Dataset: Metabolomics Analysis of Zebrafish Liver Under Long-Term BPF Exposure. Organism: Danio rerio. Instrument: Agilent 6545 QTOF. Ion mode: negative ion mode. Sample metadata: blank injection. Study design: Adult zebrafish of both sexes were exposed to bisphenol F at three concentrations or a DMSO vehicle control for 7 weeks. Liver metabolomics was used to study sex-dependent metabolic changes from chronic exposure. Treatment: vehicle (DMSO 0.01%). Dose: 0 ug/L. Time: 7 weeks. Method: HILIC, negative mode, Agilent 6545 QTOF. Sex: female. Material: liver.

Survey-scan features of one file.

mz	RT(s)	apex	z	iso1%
119.0	27	1.2e4	-	-
119.0	30	1.1e4	-	-
103.0	36	6.9e2	-	-
270.9	37	7.2e2	-	-
261.9	37	5.5e2	-	-
311.1	38	8.1e2	-	-
83.0	38	6.0e2	-	-
89.0	40	9.4e2	-	-
171.0	40	7.5e2	-	-
208.9	42	7.6e2	-	-
173.0	43	3.7e3	-	-
343.1	44	5.0e2	-	-
104.0	45	2.2e3	-	-
154.9	45	5.5e2	-	-
258.9	45	5.2e2	-	-
485.1	45	4.9e2	-	-
396.9	48	5.0e2	-	-
143.1	48	4.5e2	-	-
166.1	49	2.7e3	-	-
336.9	49	2.0e3	-	-
169.1	50	6.3e2	-	-
414.9	50	6.0e2	-	-
335.9	50	4.8e2	-	-
250.0	52	8.6e2	-	-
683.3	53	2.1e3	-	-
865.5	55	1.5e5	1	45
509.3	55	8.1e4	1	22
489.3	55	2.4e3	1	25
507.3	55	1.2e3	-	-
495.3	55	9.9e2	-	-
525.3	55	7.9e2	-	-
473.3	56	5.4e3	1	29
339.2	56	4.6e3	1	19
283.2	56	4.3e3	-	-
747.5	56	2.0e3	-	-
298.9	56	1.8e3	-	-
773.5	56	1.3e3	1	37
309.2	56	8.3e2	-	-
775.5	56	5.6e2	-	-
337.2	56	4.4e2	-	-
311.2	57	8.7e3	1	17
325.2	57	7.7e3	1	20
265.1	57	4.8e3	1	13
321.2	57	3.8e3	-	-
297.2	57	2.8e3	-	-
279.2	57	1.2e3	-	-
590.4	57	9.8e2	-	-
418.3	57	4.7e2	-	-
605.4	58	6.4e3	1	34
362.2	58	3.9e3	1	22
434.2	58	1.2e3	-	-
84.0	58	1.1e3	-	-
388.2	58	8.1e2	-	-
719.5	58	8.1e2	-	-
381.3	58	6.8e2	-	-
390.3	58	6.5e2	-	-
408.2	58	6.4e2	-	-
383.4	58	5.7e2	-	-
386.2	58	5.7e2	-	-
524.3	58	4.6e2	-	-
327.2	59	1.0e5	1	16
283.3	59	5.9e4	1	12
883.5	59	2.5e4	1	38
834.5	59	1.5e4	1	40
309.3	59	1.5e3	-	-
591.4	59	9.9e2	-	-
911.6	59	8.5e2	-	-
832.5	59	8.4e2	1	62
907.5	59	7.9e2	1	58
331.3	59	7.3e2	-	-
307.3	59	6.7e2	-	-
143.1	59	4.5e2	-	-
255.2	60	1.2e5	1	10
249.0	60	5.2e4	-	-
281.2	60	4.0e4	1	13
279.2	60	2.0e4	1	15
885.6	60	1.8e4	1	35
881.5	60	1.0e4	1	42
301.2	60	9.6e3	1	21
806.5	60	4.5e3	1	38
857.5	60	4.0e3	1	39
303.2	60	3.8e3	1	21
855.5	60	3.2e3	1	48
909.5	60	1.2e3	-	-
277.2	60	9.2e2	-	-
454.2	60	8.6e2	-	-
879.5	60	7.7e2	1	62
269.2	60	7.4e2	-	-
267.2	60	6.5e2	-	-
87.0	60	5.8e2	-	-
271.2	60	5.7e2	-	-
125.9	60	5.6e2	-	-
871.5	60	4.9e2	-	-
429.4	61	1.2e4	1	27
697.3	61	8.7e3	1	27
309.2	61	3.3e3	1	23
253.2	61	2.1e3	1	21
536.5	61	1.1e3	-	-
378.2	61	6.6e2	-	-
555.3	61	5.3e2	-	-
293.2	62	5.0e4	1	11
227.2	62	1.6e3	-	-
822.6	62	7.6e2	-	-
239.1	62	5.0e2	-	-
762.5	63	2.3e4	1	34
790.5	63	2.2e4	1	37
764.5	63	8.0e3	1	32
788.5	63	6.9e3	1	39
786.5	63	3.1e3	1	42
746.5	63	2.5e3	-	-
736.5	63	2.3e3	1	40
241.2	63	8.6e2	-	-
236.1	63	7.0e2	-	-
776.5	63	6.8e2	1	46
760.5	63	5.4e2	-	-
205.2	63	5.1e2	-	-
897.6	63	5.0e2	-	-
894.6	64	2.4e4	1	35
515.3	64	1.2e4	1	24
938.6	64	2.5e3	1	52
920.6	64	1.1e3	1	50
816.5	64	1.0e3	1	51
199.2	64	1.0e3	-	-
748.5	64	8.3e2	-	-
738.5	64	7.1e2	-	-
716.5	64	5.6e2	-	-
916.6	64	5.5e2	-	-
866.6	65	3.0e5	1	46
892.6	65	3.5e4	1	40
840.5	65	2.2e4	1	39
850.6	65	1.6e4	1	41
890.6	65	9.6e3	1	44
846.6	65	6.9e3	1	36
844.6	65	5.7e3	1	40
864.5	65	3.7e3	1	47
848.6	65	3.7e3	1	38
912.5	65	2.1e3	1	46
880.6	65	2.1e3	1	51
878.6	65	1.8e3	1	52
876.6	65	1.6e3	1	63
824.5	65	1.6e3	1	52
802.6	65	1.2e3	1	44
914.6	65	1.0e3	1	48
826.6	65	7.8e2	1	56
830.6	65	6.4e2	-	-
874.6	65	6.2e2	-	-
888.5	65	5.6e2	-	-
185.2	65	5.4e2	-	-
772.5	65	4.5e2	-	-
820.6	66	6.3e4	1	34
818.6	66	1.8e4	1	33
804.6	66	3.4e3	1	41
794.6	66	7.4e2	-	-
834.6	66	6.8e2	-	-
828.6	66	6.6e2	1	49
918.6	66	5.3e2	-	-
832.6	66	4.9e2	-	-
171.1	67	3.2e3	1	14
114.9	68	1.3e3	-	-
183.0	68	4.8e2	-	-
248.1	68	4.4e2	-	-
157.1	69	1.9e4	1	8
531.3	72	5.6e5	1	24
763.6	72	4.5e3	1	35
143.1	72	1.8e3	-	-
545.3	72	7.4e2	-	-
238.1	72	5.1e2	-	-
381.2	72	4.9e2	-	-
113.0	73	3.8e3	-	-
529.3	73	3.0e3	1	28
69.0	73	7.0e2	-	-
498.3	74	3.6e3	1	28
628.3	75	7.2e3	1	29
524.3	75	5.4e3	1	25
185.0	75	2.8e3	-	-
220.1	75	2.5e3	-	-
610.4	75	1.1e3	-	-
486.3	75	9.1e2	-	-
517.3	75	8.7e2	-	-
506.3	75	5.0e2	-	-
484.3	75	4.9e2	-	-
584.4	76	2.3e4	1	19
582.3	76	1.7e4	1	20
480.3	76	9.1e3	1	23
619.3	76	2.2e3	-	-
478.3	76	1.7e3	-	-
129.1	76	1.5e3	-	-
566.3	76	1.2e3	-	-
129.1	76	9.7e2	-	-
617.3	76	9.0e2	-	-
568.3	76	7.3e2	-	-
75.0	76	5.9e2	-	-
556.3	77	1.5e5	1	17
91.0	77	9.6e3	1	6
540.3	77	7.4e3	-	-
452.3	77	5.8e3	-	-
580.3	77	3.8e3	-	-
103.0	77	3.4e3	-	-
409.2	77	3.2e3	-	-
237.1	77	1.8e3	-	-
